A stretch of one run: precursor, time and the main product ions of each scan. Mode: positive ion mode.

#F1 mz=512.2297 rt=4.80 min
183.1022 <28.0> 184.0866 <7.0> 197.1205 <2.6> 211.1334 <2.5> 212.1363 <2.8> 224.1077 <7.5> 225.1133 <100.0> 226.1165 <12.3> 457.3009 <3.6>

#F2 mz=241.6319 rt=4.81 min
98.0559 <31.3> 146.0626 <8.4> 182.0941 <12.2> 183.1037 <18.5> 196.1123 <20.7> 197.1188 <100.0> 198.1202 <9.7> 211.1316 <30.2> 212.1384 <10.6> 214.1164 <4.8>

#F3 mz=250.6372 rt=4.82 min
98.0551 <25.8> 106.0706 <15.1> 172.0396 <7.1> 182.0961 <4.6> 196.1123 <14.1> 197.1187 <100.0> 198.1226 <18.4> 211.1335 <25.1> 212.1388 <5.5> 214.1221 <6.1>

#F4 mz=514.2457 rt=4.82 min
182.0978 <2.5> 183.1032 <21.2> 184.0882 <5.0> 224.1074 <8.8> 225.1138 <100.0> 226.1172 <13.7>

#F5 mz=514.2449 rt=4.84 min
182.0955 <2.8> 183.1026 <27.8> 184.0873 <7.4> 224.1074 <10.6> 225.1134 <100.0> 226.1170 <13.9>

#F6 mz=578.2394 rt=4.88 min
197.1213 <3.5> 210.1288 <12.9> 211.1340 <100.0> 212.1371 <15.0> 213.1274 <2.4> 215.0750 <2.4> 225.1132 <5.2> 302.1058 <3.4> 303.1133 <4.9> 466.2592 <2.7>

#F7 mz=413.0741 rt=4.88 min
228.1064 <9.7> 242.1231 <9.0> 316.0980 <13.7> 348.0840 <25.2> 361.0858 <10.8> 376.0820 <12.7> 390.0440 <100.0> 390.0971 <19.1> 391.0451 <28.7> 413.0748 <25.4>

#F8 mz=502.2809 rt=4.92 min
196.1114 <13.3> 197.1180 <100.0> 198.1219 <12.5> 210.1279 <8.9> 211.0973 <7.2> 211.1337 <82.3> 212.1371 <13.2> 487.2563 <3.5> 502.2809 <53.4>

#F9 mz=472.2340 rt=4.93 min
140.0680 <5.1> 159.0662 <2.5> 173.1310 <3.5> 183.1027 <26.4> 184.0818 <4.8> 187.1440 <4.3> 198.0921 <8.9> 199.0970 <100.0> 200.1008 <18.1> 201.1599 <2.6>

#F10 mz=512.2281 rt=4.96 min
183.0834 <2.1> 183.1028 <6.4> 184.0866 <23.2> 224.1068 <11.5> 225.1132 <100.0> 226.1164 <10.9>

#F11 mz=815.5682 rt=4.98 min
159.1156 <6.4> 319.2423 <5.7> 337.2522 <14.7> 353.2460 <3.6> 355.2627 <100.0> 356.2661 <19.3> 373.2732 <67.2> 374.2779 <13.4> 391.2837 <19.0> 392.2882 <4.6>

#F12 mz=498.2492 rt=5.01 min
196.1114 <5.8> 197.1182 <17.2> 198.1224 <2.2> 210.1276 <10.2> 211.1016 <3.8> 211.1338 <100.0> 212.1371 <14.1> 498.2443 <2.6>

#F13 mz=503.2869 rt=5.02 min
197.1184 <23.9> 198.1211 <8.4> 211.1337 <100.0> 212.1371 <26.5> 213.1409 <2.9> 500.2643 <7.3> 501.2668 <4.2>

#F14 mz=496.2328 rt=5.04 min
196.1121 <9.4> 197.1180 <28.3> 210.1273 <35.3> 211.1338 <100.0> 212.1377 <4.6> 372.1800 <2.1>

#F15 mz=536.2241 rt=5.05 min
183.1038 <23.7> 184.1067 <7.5> 211.1335 <9.8> 226.1135 <10.9> 262.0540 <13.2> 263.0587 <100.0> 264.0653 <24.9> 498.3158 <8.3> 516.3367 <10.6> 536.2240 <28.3>

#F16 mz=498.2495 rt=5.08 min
196.1114 <7.3> 197.1183 <31.8> 198.1198 <3.5> 210.1281 <13.3> 211.1334 <100.0> 212.1382 <14.4> 213.1418 <2.3>

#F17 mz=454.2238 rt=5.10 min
182.0953 <14.3> 183.1024 <100.0> 184.1060 <13.4>

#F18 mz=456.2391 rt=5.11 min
182.0955 <12.8> 183.1027 <100.0> 184.1063 <14.5>

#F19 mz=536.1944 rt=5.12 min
182.0968 <10.0> 183.1023 <100.0> 184.1049 <12.1> 262.0523 <3.5> 263.0594 <34.9> 264.0601 <4.4>

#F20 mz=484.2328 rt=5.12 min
109.0652 <28.1> 183.1037 <17.3> 185.1319 <10.7> 196.1128 <8.4> 197.1184 <58.3> 199.0994 <10.2> 213.1133 <100.0> 254.1149 <10.7> 259.1619 <8.5> 272.1264 <33.8>

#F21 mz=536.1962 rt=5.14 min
182.0949 <12.2> 183.1022 <100.0> 184.1061 <12.5> 262.0525 <3.9> 263.0589 <34.8> 264.0634 <5.6>

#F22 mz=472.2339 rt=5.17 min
146.0608 <8.7> 164.0685 <11.0> 183.1019 <40.4> 195.1048 <15.5> 196.1051 <15.5> 198.0887 <8.1> 199.0972 <100.0> 200.0972 <5.9> 274.1428 <30.9> 445.2265 <9.9>

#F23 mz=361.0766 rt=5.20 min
287.0681 <2.6> 302.0792 <7.3> 304.0955 <7.9> 312.0664 <2.3> 328.0598 <4.6> 330.0769 <3.7> 348.0863 <100.0> 349.0899 <23.0> 350.0933 <3.0> 361.0764 <5.3>

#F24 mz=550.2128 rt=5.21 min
140.0704 <6.6> 195.1034 <35.5> 196.1096 <50.9> 197.1144 <7.5> 213.1140 <5.3> 243.1063 <4.0> 276.0696 <9.9> 277.0743 <100.0> 278.0768 <17.3> 279.0675 <6.7>

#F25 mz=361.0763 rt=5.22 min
287.0837 <2.4> 302.0812 <6.8> 304.0956 <11.1> 312.0623 <2.0> 328.0612 <5.6> 330.0749 <5.4> 348.0867 <100.0> 349.0886 <20.1> 350.0900 <2.7> 361.0755 <3.3>

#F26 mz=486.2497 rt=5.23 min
183.1036 <3.7> 187.1477 <2.4> 196.1127 <10.3> 197.1181 <100.0> 198.1225 <12.8>

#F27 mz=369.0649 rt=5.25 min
302.0787 <5.9> 303.0784 <2.1> 304.0946 <7.5> 344.0330 <3.7> 346.0505 <3.6> 348.0862 <100.0> 349.0895 <18.9> 350.0923 <3.3> 352.0741 <7.4>

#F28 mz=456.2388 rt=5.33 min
182.0960 <11.1> 183.1023 <100.0> 184.1056 <13.2>

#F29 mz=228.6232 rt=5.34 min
128.0488 <9.8> 166.0767 <30.2> 167.0790 <20.0> 168.0844 <9.7> 181.0850 <8.0> 182.0976 <18.5> 183.1023 <100.0> 184.1067 <29.3> 199.0736 <24.1> 200.0750 <10.2>

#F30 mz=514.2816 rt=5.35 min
197.1153 <2.3> 212.1061 <19.7> 213.1129 <84.6> 214.1172 <10.9> 226.1233 <8.7> 227.1286 <100.0> 228.1316 <16.0> 499.2574 <11.0> 500.2585 <2.8> 514.2816 <72.8>

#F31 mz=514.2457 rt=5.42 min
182.0967 <7.1> 183.1030 <26.9> 184.0864 <7.0> 197.1184 <33.7> 211.1350 <24.9> 212.1357 <7.8> 224.1069 <12.6> 225.1131 <100.0> 226.1157 <18.7> 497.2847 <5.1>

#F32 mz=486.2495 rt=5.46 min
146.0588 <7.5> 164.0702 <5.0> 197.1181 <15.1> 198.0890 <10.1> 201.1624 <3.9> 212.1060 <7.8> 213.1128 <100.0> 214.1170 <12.7> 274.1429 <11.6> 275.1455 <4.1>

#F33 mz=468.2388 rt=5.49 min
183.1016 <6.5> 196.1116 <10.8> 197.1179 <100.0> 198.1212 <15.5> 468.2394 <2.0>

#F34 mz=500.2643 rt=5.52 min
196.1118 <11.7> 197.1180 <100.0> 198.1227 <18.1> 210.1277 <7.2> 211.1336 <67.5> 212.1394 <13.7> 227.1292 <4.1> 374.1949 <16.0> 387.1668 <3.8> 500.2660 <31.9>

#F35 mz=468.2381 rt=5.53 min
183.1018 <4.3> 196.1133 <11.6> 197.1187 <100.0> 198.1229 <13.9>

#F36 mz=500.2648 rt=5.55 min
187.1473 <7.8> 196.1121 <13.5> 197.1182 <43.4> 210.1260 <6.2> 211.1338 <100.0> 212.1390 <7.1> 227.0916 <31.7> 374.1949 <13.1> 387.1680 <9.9> 500.2636 <35.3>

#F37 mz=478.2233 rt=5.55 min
105.0337 <3.0> 196.1141 <10.6> 197.1183 <100.0> 198.1183 <7.9> 210.1284 <8.6> 211.0997 <3.7> 211.1341 <61.0> 212.1392 <12.5> 463.1997 <2.6> 478.2215 <29.3>

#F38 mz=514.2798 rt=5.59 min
196.1143 <3.4> 197.1157 <12.2> 199.1007 <8.6> 210.1284 <19.4> 211.1341 <100.0> 212.1346 <18.8> 213.1523 <3.2> 225.1107 <4.0> 241.1074 <13.1> 272.1215 <3.2>

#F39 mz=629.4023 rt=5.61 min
118.0872 <7.1> 195.1031 <60.3> 211.1314 <7.7> 324.1324 <7.6> 340.1548 <12.3> 341.1644 <7.7> 466.2218 <7.3> 611.2708 <23.0> 612.2764 <8.9> 629.3982 <100.0>

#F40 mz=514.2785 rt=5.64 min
197.1172 <10.2> 198.0917 <6.1> 199.0973 <57.3> 200.1012 <6.9> 210.1263 <5.4> 211.1335 <55.5> 212.1372 <8.3> 240.1009 <10.7> 241.1082 <100.0> 242.1106 <11.6>

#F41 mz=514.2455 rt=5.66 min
197.1178 <7.4> 199.0974 <35.9> 200.1008 <8.8> 210.1265 <6.4> 211.1333 <100.0> 212.1374 <13.2> 240.1010 <9.8> 241.1068 <73.0> 242.1121 <7.7> 511.3318 <7.1>

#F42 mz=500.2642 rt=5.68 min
175.1472 <4.1> 187.1477 <5.9> 211.0984 <4.1> 212.1053 <39.7> 213.1073 <4.9> 226.1216 <6.3> 227.1286 <100.0> 228.1319 <14.6> 274.1424 <5.2> 500.2645 <15.2>

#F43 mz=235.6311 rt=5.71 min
163.0622 <4.1> 166.0757 <4.6> 169.0877 <4.8> 181.0862 <4.8> 182.0950 <16.9> 183.1022 <100.0> 184.1057 <15.9> 196.1107 <4.2> 197.1178 <38.5> 198.1227 <9.4>

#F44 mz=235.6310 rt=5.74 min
163.0608 <8.7> 164.0667 <3.2> 169.0873 <4.0> 181.0851 <4.6> 182.0958 <20.4> 183.1020 <100.0> 184.1057 <19.1> 196.1113 <9.0> 197.1173 <27.1> 198.1223 <6.6>

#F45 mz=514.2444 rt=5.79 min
146.0594 <14.1> 148.0750 <5.9> 164.0697 <28.2> 199.0975 <60.1> 240.1028 <6.8> 241.1077 <74.2> 242.1113 <9.9> 256.1303 <7.0> 274.1436 <100.0> 275.1456 <9.9>

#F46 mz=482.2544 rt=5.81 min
109.0654 <3.4> 196.1125 <13.6> 197.1177 <86.7> 198.1207 <11.7> 210.1266 <8.4> 211.1338 <100.0> 212.1387 <18.7> 277.1802 <5.0> 467.2288 <5.0> 482.2539 <54.3>

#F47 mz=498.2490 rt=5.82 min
182.0961 <5.0> 183.1027 <34.9> 184.0875 <8.3> 224.1069 <9.0> 225.1131 <100.0> 226.1159 <12.8>

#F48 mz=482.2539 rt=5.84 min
109.0651 <2.5> 196.1123 <12.8> 197.1186 <100.0> 198.1202 <10.5> 210.1246 <14.7> 211.1335 <78.7> 212.1367 <23.5> 311.1841 <2.3> 467.2314 <4.2> 482.2553 <54.4>

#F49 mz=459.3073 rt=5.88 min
175.1429 <11.8> 183.1045 <24.2> 184.0871 <100.0> 185.0912 <17.4> 197.1137 <7.5> 209.1798 <7.2> 249.1752 <7.3> 286.2576 <6.1> 351.1693 <10.6> 457.2913 <7.8>

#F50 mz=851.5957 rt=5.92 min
86.0955 <20.5> 157.1318 <22.9> 185.1299 <29.0> 227.1747 <32.3> 298.2130 <78.7> 310.2090 <24.7> 411.2958 <27.2> 494.3373 <30.5> 554.3888 <20.0> 851.5938 <100.0>

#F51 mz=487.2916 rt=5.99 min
196.1119 <16.1> 197.1178 <100.0> 198.1222 <18.4> 210.1271 <5.2> 211.1340 <47.8> 212.1372 <8.5> 472.2679 <2.3> 485.2753 <2.4> 487.2920 <36.9>

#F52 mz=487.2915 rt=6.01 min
196.1122 <5.4> 197.1183 <100.0> 198.1214 <22.8> 211.1336 <95.8> 212.1380 <30.8> 213.1424 <4.2> 469.2454 <5.1> 484.2702 <56.4> 485.2734 <31.9> 487.2869 <3.6>

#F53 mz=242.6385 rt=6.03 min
155.0833 <2.8> 163.0623 <3.4> 182.0952 <4.4> 183.1021 <3.5> 195.0998 <2.3> 196.1110 <15.5> 197.1179 <100.0> 198.1221 <19.6> 211.1337 <9.4> 212.1388 <2.3>

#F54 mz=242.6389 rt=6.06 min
163.0627 <4.9> 182.0950 <4.2> 183.1036 <2.8> 196.1115 <14.4> 197.1179 <100.0> 198.1218 <16.9> 211.1343 <8.3> 212.1404 <2.1>

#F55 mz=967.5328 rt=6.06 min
210.1290 <5.5> 211.1339 <52.2> 212.1378 <8.1> 483.2623 <9.9> 484.2704 <100.0> 485.2721 <27.1> 486.2786 <5.6>

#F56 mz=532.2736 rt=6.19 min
196.1115 <4.8> 197.1164 <27.6> 198.1190 <8.0> 201.0401 <2.2> 210.1273 <10.5> 211.1340 <100.0> 212.1375 <11.8> 338.1757 <2.3> 440.2800 <13.0> 441.2826 <3.6>

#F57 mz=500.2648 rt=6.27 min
146.0619 <10.8> 178.0887 <7.1> 197.1130 <4.5> 198.0893 <4.4> 212.1076 <13.6> 213.1128 <100.0> 214.1191 <15.5> 256.1359 <6.1> 288.1577 <19.8> 500.2709 <3.5>

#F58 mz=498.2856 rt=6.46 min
184.0745 <17.4> 196.1116 <17.0> 197.1170 <79.7> 198.1219 <34.3> 210.1266 <22.9> 211.0974 <100.0> 211.1327 <66.1> 212.1018 <16.0> 212.1395 <16.0> 498.2873 <62.4>

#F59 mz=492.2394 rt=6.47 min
196.1176 <16.2> 197.1195 <72.8> 198.1205 <7.9> 210.1287 <15.4> 211.1333 <100.0> 211.1883 <3.8> 212.1385 <28.6> 342.2189 <3.9> 461.0862 <3.9> 492.2383 <24.0>

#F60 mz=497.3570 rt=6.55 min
86.0965 <3.7> 104.1070 <23.9> 124.9998 <10.7> 184.0733 <100.0> 185.0772 <10.0> 211.1361 <3.0> 258.1091 <4.1> 258.9921 <2.4> 478.3277 <5.4> 497.3600 <17.2>

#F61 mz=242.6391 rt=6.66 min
146.0569 <3.5> 155.0847 <4.4> 177.0778 <7.1> 181.0875 <6.6> 182.0951 <15.3> 183.1021 <100.0> 184.1071 <10.7> 196.1115 <8.5> 197.1182 <59.5> 198.1218 <13.8>

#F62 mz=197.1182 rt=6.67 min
153.0707 <21.7> 154.0765 <38.9> 155.0844 <55.5> 156.0882 <21.3> 168.0944 <11.6> 180.0777 <9.1> 181.0884 <58.5> 182.0935 <60.0> 195.1048 <18.5> 197.1176 <100.0>

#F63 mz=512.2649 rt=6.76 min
183.0799 <6.7> 184.0870 <17.1> 197.1181 <19.7> 198.1189 <4.0> 211.0958 <8.6> 211.1326 <13.4> 224.1064 <16.9> 225.1128 <100.0> 226.1193 <15.8> 233.1932 <4.5>

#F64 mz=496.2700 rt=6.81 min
196.1106 <5.7> 197.1186 <40.8> 198.1198 <6.2> 210.1286 <6.7> 211.1338 <100.0> 212.1382 <16.9> 496.2691 <19.1>

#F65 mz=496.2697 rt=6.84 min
196.1088 <8.4> 197.1191 <45.4> 198.1153 <4.3> 210.1273 <14.9> 211.1337 <100.0> 212.1350 <10.8> 213.1403 <3.0> 276.1743 <4.2> 372.2856 <3.3> 496.2712 <18.4>

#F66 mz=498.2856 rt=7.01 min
121.1020 <2.2> 196.1114 <10.4> 197.1175 <100.0> 198.1193 <14.0> 210.1248 <3.4> 211.1336 <37.5> 212.1392 <8.5> 225.1471 <5.4> 251.9462 <2.1> 498.2833 <6.0>

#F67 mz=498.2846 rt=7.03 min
196.1123 <4.1> 197.1180 <46.2> 198.1215 <6.9> 210.1273 <5.6> 211.1337 <100.0> 212.1371 <17.9> 498.2853 <28.7>

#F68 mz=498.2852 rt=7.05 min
196.1118 <4.4> 197.1181 <48.3> 198.1215 <7.0> 210.1273 <6.2> 211.1336 <100.0> 212.1374 <17.1> 483.2617 <2.1> 498.2852 <34.5>

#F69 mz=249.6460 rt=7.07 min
146.0602 <4.2> 177.0780 <2.7> 181.0877 <2.3> 182.0948 <3.9> 183.1029 <2.2> 196.1118 <11.0> 197.1181 <100.0> 198.1206 <15.7> 211.1345 <11.3> 212.1373 <4.3>

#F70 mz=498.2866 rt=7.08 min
196.1115 <19.6> 197.1183 <90.7> 198.1214 <24.9> 210.1273 <27.2> 211.1347 <100.0> 212.1372 <49.5> 213.1408 <3.5> 225.1495 <3.9> 483.2621 <6.8> 498.2854 <51.3>

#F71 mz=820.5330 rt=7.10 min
211.1338 <6.0> 323.2547 <2.3> 519.2615 <11.6> 520.2665 <100.0> 521.2703 <32.2> 522.2739 <6.2>

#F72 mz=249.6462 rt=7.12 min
146.0608 <5.6> 177.0754 <4.3> 182.0933 <8.5> 183.1031 <4.1> 195.1004 <5.5> 196.1110 <15.0> 197.1180 <100.0> 198.1222 <18.2> 211.1356 <13.7> 212.1383 <3.4>

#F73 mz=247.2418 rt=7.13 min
146.0603 <12.4> 153.0700 <6.4> 177.0742 <6.6> 182.0952 <11.7> 183.1041 <8.9> 196.1110 <27.5> 197.1186 <100.0> 198.1199 <12.9> 210.1255 <7.1> 211.1303 <9.5>

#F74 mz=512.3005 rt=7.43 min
196.1120 <4.3> 197.1178 <31.8> 198.1204 <4.7> 210.1278 <7.3> 211.1335 <100.0> 212.1376 <16.6> 239.1643 <5.5> 484.2719 <2.5> 512.3010 <27.6>

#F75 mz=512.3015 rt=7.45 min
196.1116 <5.4> 197.1179 <38.2> 198.1208 <4.9> 210.1276 <11.2> 211.1337 <100.0> 212.1367 <17.3> 239.1651 <5.1> 512.3021 <22.0>

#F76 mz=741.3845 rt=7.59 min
182.1076 <20.2> 183.1133 <25.3> 212.1170 <12.7> 213.1230 <47.0> 453.2316 <21.2> 454.2322 <100.0> 455.2403 <23.6> 467.2480 <21.0> 468.2508 <81.7> 469.2513 <24.9>

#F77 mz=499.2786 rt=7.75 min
196.1064 <6.3> 197.1169 <33.3> 210.1323 <10.0> 211.1339 <100.0> 212.1378 <16.7> 307.8439 <4.4> 329.6821 <4.9> 362.2073 <8.3> 479.7625 <4.5> 482.2524 <13.3>

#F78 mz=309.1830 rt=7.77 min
195.1001 <6.7> 196.1098 <21.8> 197.1173 <100.0> 198.1222 <13.3> 210.1267 <13.0> 211.1340 <99.2> 212.1344 <9.8> 264.1256 <10.1> 265.1321 <52.7> 266.1401 <8.4>

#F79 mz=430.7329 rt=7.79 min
196.1090 <5.9> 197.1222 <7.0> 211.1337 <100.0> 212.1384 <15.1> 234.0890 <12.8> 235.0979 <43.1> 236.1018 <12.5> 237.1098 <7.5> 345.1693 <4.9> 367.1914 <6.0>

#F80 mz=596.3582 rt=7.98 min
196.1102 <4.3> 197.1176 <26.1> 210.1252 <13.3> 211.1334 <100.0> 212.1379 <7.5> 247.2451 <5.9> 266.2549 <3.7> 282.2786 <9.0> 581.3332 <4.6> 596.3549 <18.3>

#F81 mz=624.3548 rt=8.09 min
211.1337 <12.5> 393.9707 <2.6> 415.9740 <2.1> 455.9885 <2.1> 475.9922 <2.6> 477.9883 <5.7> 540.0048 <12.9> 558.0158 <4.0> 622.0286 <100.0>

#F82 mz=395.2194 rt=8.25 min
158.9959 <25.4> 173.0095 <28.7> 174.9906 <100.0> 176.9846 <29.3> 177.0044 <38.3> 189.0045 <99.8> 190.9998 <31.7> 191.0186 <30.1> 199.0294 <24.6> 203.0219 <24.3>

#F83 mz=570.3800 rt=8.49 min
121.0258 <3.4> 196.1094 <12.2> 197.1193 <59.4> 198.1226 <8.8> 210.1344 <6.5> 211.1334 <100.0> 212.1358 <15.8> 520.6687 <3.2> 556.3807 <3.1> 570.3806 <28.5>

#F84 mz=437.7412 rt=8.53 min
207.1004 <3.1> 210.1256 <6.7> 211.1343 <100.0> 212.1385 <15.0> 234.0923 <6.2> 235.0967 <42.8> 236.1018 <13.5> 237.1036 <2.7> 345.1700 <2.9>

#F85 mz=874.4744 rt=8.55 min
210.1276 <12.9> 211.1337 <100.0> 212.1372 <17.2>

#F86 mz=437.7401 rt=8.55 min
207.0977 <3.5> 210.1250 <5.0> 211.1329 <100.0> 212.1347 <15.3> 234.0864 <5.2> 235.0974 <72.5> 236.1043 <7.6> 237.1143 <8.1> 279.1537 <5.1> 366.6871 <4.2>

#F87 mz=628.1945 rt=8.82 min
223.0633 <41.8> 225.0432 <50.1> 285.0103 <44.6> 299.0627 <59.4> 355.0698 <100.0> 356.0678 <18.2> 357.0729 <19.5> 359.0256 <21.6> 371.1042 <18.4> 373.0765 <14.6>

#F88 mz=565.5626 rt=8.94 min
281.2957 <9.1> 282.2800 <100.0> 283.2796 <20.2> 299.3027 <11.8> 309.3307 <14.0> 310.3090 <89.8> 311.3129 <23.4> 327.3373 <21.5> 328.3489 <9.3> 563.3656 <6.7>

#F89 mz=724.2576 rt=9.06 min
415.1058 <2.6> 435.1143 <2.3> 627.1778 <5.4> 630.1813 <2.5> 667.2051 <7.7> 683.2325 <100.0> 684.2343 <43.7> 685.2289 <61.4> 686.2315 <13.8> 701.2556 <2.2>

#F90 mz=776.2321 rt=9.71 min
223.0639 <55.4> 285.0087 <45.0> 299.0594 <61.6> 300.0633 <24.4> 355.0682 <100.0> 356.0700 <26.7> 357.0681 <33.7> 359.0258 <58.7> 371.1051 <35.6> 372.0979 <25.1>

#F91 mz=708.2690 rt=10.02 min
433.1282 <5.0> 651.2032 <11.6> 667.2379 <100.0> 668.2380 <53.5> 668.7416 <9.3> 669.2356 <43.6> 670.2455 <6.1> 671.2232 <6.9> 685.2502 <4.5> 687.2486 <5.8>

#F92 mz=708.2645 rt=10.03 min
333.0656 <7.7> 433.1209 <8.2> 651.2162 <14.0> 667.2373 <100.0> 668.2394 <28.5> 669.2330 <43.4> 670.2253 <6.3> 671.2157 <6.5> 671.2430 <7.9> 685.2422 <14.2>

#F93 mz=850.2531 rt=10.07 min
223.0633 <19.4> 225.0430 <17.7> 299.0636 <37.7> 355.0699 <100.0> 356.0744 <44.4> 359.0277 <49.3> 371.1003 <30.0> 372.0996 <19.0> 373.0811 <17.3> 429.0916 <26.1>

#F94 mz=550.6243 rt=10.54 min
129.9980 <3.9> 176.0666 <4.0> 196.0669 <3.6> 220.9138 <3.2> 242.8419 <3.5> 262.9894 <3.6> 268.8186 <5.3> 290.0811 <3.7> 298.3590 <4.6> 550.6286 <100.0>

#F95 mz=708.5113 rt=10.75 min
439.2001 <16.2> 495.2661 <64.7> 496.2670 <27.1> 551.3291 <100.0> 552.3334 <35.0> 553.3362 <9.3> 607.3901 <81.5> 608.3942 <37.0> 663.4514 <58.1> 664.4526 <25.8>

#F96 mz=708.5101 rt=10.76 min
439.2023 <24.8> 495.2666 <100.0> 496.2690 <25.1> 551.3270 <99.2> 552.3293 <29.6> 553.3353 <7.5> 607.3922 <70.6> 608.3960 <39.3> 663.4540 <44.2> 664.4529 <22.3>

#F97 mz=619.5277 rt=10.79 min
176.0627 <12.8> 323.2566 <25.7> 331.9480 <21.5> 393.9685 <17.8> 413.9764 <14.7> 475.9929 <32.0> 477.9859 <39.3> 540.0057 <100.0> 558.0194 <22.9> 619.5256 <85.3>

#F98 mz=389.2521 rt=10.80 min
80.9384 <6.0> 90.9764 <10.8> 132.9804 <5.8> 158.0179 <4.9> 162.0913 <5.0> 172.0563 <5.2> 201.0817 <5.4> 267.1154 <4.8> 387.2374 <16.2> 389.2475 <100.0>

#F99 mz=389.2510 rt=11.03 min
145.9588 <6.0> 150.9931 <5.7> 176.0645 <10.0> 184.8881 <6.4> 279.0935 <5.1> 295.1367 <6.7> 300.2252 <6.1> 323.1720 <4.8> 387.2349 <16.2> 389.2509 <100.0>

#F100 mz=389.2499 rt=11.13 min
104.9942 <5.5> 125.1027 <6.5> 132.9856 <6.4> 176.0613 <6.5> 215.1240 <7.5> 277.1711 <5.5> 372.2149 <5.4> 387.2410 <24.3> 387.2691 <22.6> 389.2510 <100.0>

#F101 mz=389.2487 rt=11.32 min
147.9993 <6.7> 164.9180 <6.0> 176.0029 <6.4> 190.1019 <7.3> 261.9305 <6.4> 333.2174 <5.0> 387.2373 <9.0> 389.2515 <100.0>

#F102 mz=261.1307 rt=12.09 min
110.0746 <8.0> 136.0773 <9.4> 147.0831 <11.1> 184.8914 <10.2> 189.0790 <8.0> 192.1478 <10.7> 219.1075 <8.0> 235.1006 <7.6> 259.1778 <8.0> 261.1310 <100.0>

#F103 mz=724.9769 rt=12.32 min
582.0186 <8.9> 681.9496 <12.4> 683.9567 <23.4> 685.9471 <7.8> 701.9588 <100.0> 702.9658 <12.1> 703.9582 <35.2> 711.9582 <11.6> 713.9532 <5.5> 724.9740 <4.3>

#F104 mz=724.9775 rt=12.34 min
582.0178 <15.7> 602.0234 <10.3> 681.9565 <12.7> 683.9544 <27.1> 701.9613 <100.0> 702.9678 <16.9> 703.9633 <48.9> 704.9710 <8.4> 711.9600 <17.4> 724.9803 <6.8>

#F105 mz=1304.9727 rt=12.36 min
681.9640 <3.6> 683.9518 <20.0> 685.9451 <7.0> 701.9606 <100.0> 702.9624 <14.8> 703.9603 <38.6> 704.9612 <5.0> 711.9575 <10.5> 713.9535 <4.7> 1304.9709 <13.1>

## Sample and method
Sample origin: Mus musculus
Mass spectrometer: impact
Method: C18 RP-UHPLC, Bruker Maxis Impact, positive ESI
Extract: methanol-water (1:1)
Health: healthy
Material: caecum tissue
Project: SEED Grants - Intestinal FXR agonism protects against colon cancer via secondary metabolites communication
